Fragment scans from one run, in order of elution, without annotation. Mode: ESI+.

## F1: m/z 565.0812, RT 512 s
<pre>
116.9688;65
195.0365;284
268.9479;36
310.9950;39
329.0079;209
353.0461;33
371.0547;999
565.0856;82
</pre>

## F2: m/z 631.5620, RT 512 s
<pre>
95.0845;22
97.1019;9
123.1190;15
195.0374;19
262.2526;265
263.2447;22
263.2574;121
264.2671;104
264.2813;19
265.2721;57
265.2894;45
280.2615;46
281.2634;34
282.2741;15
293.2861;31
601.6193;84
613.6036;51
613.6212;204
629.5594;17
631.5631;999
</pre>

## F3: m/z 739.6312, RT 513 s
<pre>
59.0663;180
165.0905;126
166.0945;21
310.1406;126
311.1445;95
370.3595;46
434.2860;33
739.6309;999
</pre>

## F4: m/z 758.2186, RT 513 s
<pre>
147.0655;19
207.0323;17
221.0844;38
266.9977;8
281.0502;168
295.1027;11
299.0617;11
326.9661;15
341.0178;77
355.0692;62
400.9839;8
415.0362;57
429.0882;93
475.0053;5
503.1057;133
741.1960;8
758.2215;999
</pre>

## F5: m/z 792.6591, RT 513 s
<pre>
109.1004;8
130.1568;14
155.1101;18
184.0753;28
245.2292;11
310.3063;64
385.2718;21
482.3150;11
491.3784;175
493.3856;312
495.4095;43
495.4298;11
519.4016;155
577.5164;59
577.5417;23
603.5065;30
603.5357;255
607.5513;50
607.5948;18
651.5295;19
714.5740;13
732.5983;79
733.4969;7
748.5512;13
757.6443;67
762.5134;13
775.6182;27
792.6681;999
</pre>

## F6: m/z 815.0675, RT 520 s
<pre>
184.0721;30
232.9850;29
324.9042;65
340.9068;24
427.0111;677
445.0222;63
558.4590;21
559.4728;38
603.0270;999
621.0394;968
621.0992;22
797.0560;690
797.6928;28
815.0695;430
</pre>

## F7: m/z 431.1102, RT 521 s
<pre>
116.9687;191
134.9787;57
195.0354;695
237.0826;999
</pre>

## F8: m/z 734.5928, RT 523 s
<pre>
184.0722;75
356.9827;98
418.3330;26
418.3409;89
418.3633;83
432.3476;26
579.5464;30
609.2477;31
734.5864;999
</pre>

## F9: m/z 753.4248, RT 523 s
<pre>
340.0095;67
379.4062;35
621.0308;90
663.4077;46
753.4241;999
</pre>

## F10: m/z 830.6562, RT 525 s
<pre>
116.9714;55
162.9490;32
184.0726;999
184.9011;34
195.0352;643
599.5038;103
618.0100;126
618.6154;42
635.5351;43
636.5526;43
647.4742;86
647.5075;86
689.6406;89
723.3386;280
770.5352;47
771.4984;399
812.5578;72
</pre>

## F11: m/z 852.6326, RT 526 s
<pre>
184.0749;161
217.0184;80
484.3650;30
598.4820;55
598.4973;50
658.6090;999
658.6754;35
767.5563;56
774.5284;57
792.5573;96
793.6154;96
817.6645;155
852.6284;277
</pre>

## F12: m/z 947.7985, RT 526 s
<pre>
59.0646;22
503.3674;103
504.3633;6
576.4974;6
887.5307;8
944.6801;8
947.7937;999
</pre>

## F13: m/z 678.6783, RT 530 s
<pre>
59.0649;151
184.0750;48
265.2645;11
292.3045;36
294.3266;12
311.3077;50
381.3097;27
505.3672;16
580.5406;458
580.5706;51
620.6309;70
642.6528;214
643.5535;36
643.5946;54
660.6562;308
678.6813;999
</pre>

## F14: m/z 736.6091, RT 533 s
<pre>
59.0620;23
179.0015;233
357.9822;55
387.0012;58
431.2645;61
431.2819;159
432.3432;61
611.2583;97
683.5540;77
701.5748;828
719.5782;52
719.6010;52
736.5984;999
</pre>

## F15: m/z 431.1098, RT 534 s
<pre>
116.9692;222
134.9794;40
195.0363;764
237.0822;999
431.1120;104
</pre>

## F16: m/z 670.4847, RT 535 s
<pre>
221.0850;98
264.2665;999
266.9928;36
282.2762;74
355.0730;270
628.5938;221
</pre>

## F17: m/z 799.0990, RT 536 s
<pre>
217.0167;681
393.0367;29
411.0461;999
587.0549;128
605.0729;308
781.0862;54
799.1093;150
</pre>

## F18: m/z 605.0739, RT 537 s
<pre>
217.0170;999
308.9365;29
393.0390;22
411.0464;815
587.0568;214
605.0652;60
</pre>

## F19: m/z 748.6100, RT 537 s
<pre>
184.0755;75
432.3501;76
432.3648;229
450.3672;156
656.6519;236
730.5891;99
731.5778;149
748.6003;999
</pre>

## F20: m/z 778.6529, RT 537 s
<pre>
59.0619;32
193.0162;64
209.0076;55
221.0457;443
235.0310;24
473.3258;289
479.3015;34
575.4973;258
577.5162;129
694.3648;61
701.5704;41
709.3815;82
710.3831;629
725.6078;378
743.6176;999
761.6390;94
778.6513;987
</pre>

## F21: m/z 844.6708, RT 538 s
<pre>
116.9687;57
184.0731;83
195.0361;802
547.4634;24
632.6285;24
786.5914;71
844.6696;999
</pre>

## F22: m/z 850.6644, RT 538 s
<pre>
184.0735;116
185.0788;22
217.0155;59
547.3563;49
551.4842;17
577.5177;13
603.5347;13
638.4317;18
656.6447;553
791.5969;20
799.6256;26
815.6595;50
815.6912;26
817.6365;21
850.6665;999
</pre>

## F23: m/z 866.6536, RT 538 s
<pre>
217.0197;75
585.4459;29
586.4479;23
670.4816;31
671.7241;26
672.6235;999
781.5479;51
806.5338;41
808.5786;25
</pre>

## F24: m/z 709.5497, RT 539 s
<pre>
323.2010;7
341.2088;86
409.3300;11
410.3595;8
435.3543;6
436.3667;12
464.3865;13
515.3258;8
549.4763;67
549.5038;15
550.4884;127
550.5185;9
608.3826;32
611.5685;14
693.3569;23
709.5493;999
</pre>

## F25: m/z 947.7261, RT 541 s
<pre>
503.3680;999
947.7239;908
</pre>

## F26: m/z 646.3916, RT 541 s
<pre>
278.2829;999
296.2955;337
628.6132;227
644.5897;77
</pre>

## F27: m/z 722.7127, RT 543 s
<pre>
59.0643;107
60.0865;7
184.0701;15
423.3390;7
425.3702;13
425.4007;9
449.3756;14
451.3744;14
452.2176;34
463.3736;7
479.4067;9
547.4655;13
581.5396;8
589.5114;5
628.6415;8
646.6579;56
663.4506;19
705.4843;6
705.5087;9
720.3728;6
722.7122;999
</pre>

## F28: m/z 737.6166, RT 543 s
<pre>
59.0683;80
179.0003;305
180.0016;121
187.1499;56
431.2812;47
432.2858;141
450.2986;115
462.3592;87
579.5302;484
612.2454;134
619.4855;101
619.5427;34
684.5789;366
702.5837;999
702.6135;36
720.5489;109
720.5820;145
720.6000;606
</pre>

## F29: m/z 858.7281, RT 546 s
<pre>
116.9689;20
184.0730;121
195.0357;265
196.0417;5
646.6531;7
763.5043;17
775.5540;9
793.5493;19
793.5892;5
798.4636;8
799.5214;6
840.6757;6
853.7169;19
855.8587;6
858.7249;999
</pre>

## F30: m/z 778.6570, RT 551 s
<pre>
164.9835;24
193.0153;54
221.0480;241
237.0422;27
239.0583;28
431.2803;21
461.2923;91
473.3289;284
473.3580;27
489.3188;37
489.3418;22
491.3523;31
549.4816;24
713.5847;68
719.4332;40
725.6115;191
743.6209;999
760.6460;82
761.6263;144
778.6583;785
</pre>

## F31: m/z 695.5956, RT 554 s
<pre>
59.0651;28
309.2406;27
578.7036;40
579.5377;37
580.5371;999
695.5900;173
</pre>

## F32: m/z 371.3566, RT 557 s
<pre>
116.9682;490
134.9760;23
149.1329;21
152.9890;25
159.0120;26
184.8539;50
184.8671;28
195.0352;999
268.9494;237
286.9618;23
310.9821;24
310.9995;140
329.0091;256
353.0430;61
371.3582;75
</pre>

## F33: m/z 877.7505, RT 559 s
<pre>
59.0659;134
184.0699;564
185.0705;68
565.4947;415
575.4999;179
577.5161;999
578.5140;300
578.5279;950
579.5510;480
591.5095;121
603.5295;122
604.5331;184
604.5548;511
606.5031;123
621.4885;497
801.6198;212
817.4893;428
817.5490;71
817.5780;713
817.6264;71
817.6653;523
859.5010;219
859.7083;695
859.7760;146
</pre>

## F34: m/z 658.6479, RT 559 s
<pre>
369.3490;16
658.6472;999
</pre>

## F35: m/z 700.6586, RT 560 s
<pre>
580.5330;55
580.5467;105
580.5764;18
602.5209;159
602.5410;37
700.6517;999
</pre>

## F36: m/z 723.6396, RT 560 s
<pre>
59.0701;143
423.3951;109
591.3743;290
663.4462;547
663.4776;205
723.6360;999
</pre>

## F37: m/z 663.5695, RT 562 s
<pre>
147.1241;32
149.1327;32
161.1380;44
215.1820;25
217.1907;38
277.2212;115
295.2237;152
295.2366;134
327.0845;47
369.3531;698
383.1370;51
439.2055;136
495.2648;229
495.2898;58
551.3185;257
551.3356;199
607.3888;570
663.5629;999
</pre>

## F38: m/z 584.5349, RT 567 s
<pre>
156.1800;31
165.0908;494
582.7024;242
584.5352;999
</pre>

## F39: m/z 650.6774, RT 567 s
<pre>
268.3033;150
282.3140;60
296.3390;53
382.4071;80
632.6597;282
632.6850;99
650.6862;999
</pre>

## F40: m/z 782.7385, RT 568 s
<pre>
86.1008;53
124.9990;51
184.0726;999
264.2675;97
495.4390;39
502.5026;175
523.4708;396
526.3276;40
551.5023;677
577.5230;72
599.5025;233
723.4825;186
723.5278;47
747.6435;72
780.0808;73
782.7426;851
</pre>

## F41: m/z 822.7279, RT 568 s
<pre>
184.0761;22
264.2640;13
280.2041;18
466.3796;11
511.4586;6
523.4620;9
523.4901;24
542.4391;12
542.4884;59
549.4694;31
549.4860;68
551.4982;31
575.4941;38
577.5076;25
628.9923;20
745.6148;58
763.4832;15
774.5339;15
805.6708;53
820.1122;30
822.7309;999
</pre>

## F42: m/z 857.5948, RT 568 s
<pre>
116.9669;66
134.9779;71
195.0352;999
323.1004;109
601.5360;261
662.5453;117
663.5606;78
762.4952;243
762.5277;126
772.5428;127
774.5417;169
792.5568;128
797.4714;472
857.6037;461
</pre>

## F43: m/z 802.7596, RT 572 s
<pre>
184.0735;98
284.2965;30
503.4099;40
504.5095;25
505.4228;92
507.4358;111
517.4231;58
520.5049;188
521.4611;33
522.5222;262
531.4443;24
538.5175;79
540.5341;79
543.4429;71
545.4602;42
546.5220;34
559.4658;38
571.4710;38
573.4853;42
578.5327;21
579.5165;36
585.4910;32
587.4993;34
601.5152;72
784.5856;175
784.7532;163
785.6638;82
802.7630;999
</pre>

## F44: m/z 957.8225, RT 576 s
<pre>
59.0640;19
59.0722;19
762.5943;26
763.6187;36
763.6484;15
796.6579;10
872.6676;33
872.6893;101
880.7411;11
897.5280;39
957.8149;999
</pre>

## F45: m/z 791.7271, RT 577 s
<pre>
263.2375;67
491.4061;196
492.4129;329
493.4232;746
494.4276;999
495.4379;206
496.4427;275
517.4230;244
518.4269;521
519.4381;335
520.4449;685
521.4540;75
522.4578;186
545.4518;254
546.4590;771
547.4715;188
548.4734;415
550.4918;50
573.4880;250
574.4900;711
575.4980;234
576.5052;749
601.5159;89
602.5231;373
604.5385;53
756.6636;122
774.6658;342
789.1787;47
</pre>

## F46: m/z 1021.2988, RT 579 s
<pre>
59.0627;106
503.1021;21
827.0070;82
827.1896;164
1021.2975;999
</pre>

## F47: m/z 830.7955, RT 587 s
<pre>
135.1161;21
261.2217;31
263.2350;28
317.2450;31
337.2740;25
521.4558;40
531.4377;112
533.4545;999
535.4713;347
545.4544;275
547.4727;106
548.5425;59
550.5541;52
557.4528;41
559.4686;503
561.4854;73
571.4718;217
573.4865;250
575.5021;94
585.4825;147
587.5046;191
599.4990;386
601.5142;58
745.6292;23
795.6863;61
812.7798;55
813.6953;322
</pre>

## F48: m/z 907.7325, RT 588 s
<pre>
59.0635;13
184.0712;7
319.2148;6
445.3671;44
574.4634;8
585.4616;26
605.5569;35
610.4858;13
636.5122;18
648.4974;9
822.6580;10
847.5748;31
847.6423;10
889.6882;10
889.7466;100
890.6689;10
890.7257;16
904.8425;5
907.7437;999
</pre>

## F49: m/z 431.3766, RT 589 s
<pre>
116.9686;275
134.9790;38
195.0356;729
237.0827;999
431.3786;55
</pre>

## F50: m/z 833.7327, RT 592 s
<pre>
59.0637;48
184.0719;12
521.4567;37
541.4231;17
543.4377;16
547.4717;22
560.4714;30
562.4943;15
569.4504;24
573.4842;35
574.4886;16
575.4936;30
576.4961;20
576.5201;15
577.5079;21
595.4820;15
601.5008;22
604.5342;11
815.6666;20
823.6751;539
831.0801;24
833.7275;999
</pre>

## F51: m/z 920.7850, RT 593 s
<pre>
311.2401;55
312.2417;52
573.4872;415
574.4889;999
575.4918;918
577.5104;49
597.4850;371
598.4888;43
599.5006;257
621.4846;79
622.4902;94
623.5003;661
624.5042;137
625.5150;508
645.4884;56
646.4878;183
647.4921;233
648.5071;117
649.5068;159
885.7234;101
903.7391;832
917.8505;79
</pre>

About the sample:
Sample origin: Homo sapiens
Study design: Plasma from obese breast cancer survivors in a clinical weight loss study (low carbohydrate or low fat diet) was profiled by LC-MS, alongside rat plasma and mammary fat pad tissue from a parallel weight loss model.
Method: QTOF positive mode
Material: plasma
Data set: Metabolomics Workbench ST000661 - GNPS - CHOICE clinical weight loss study
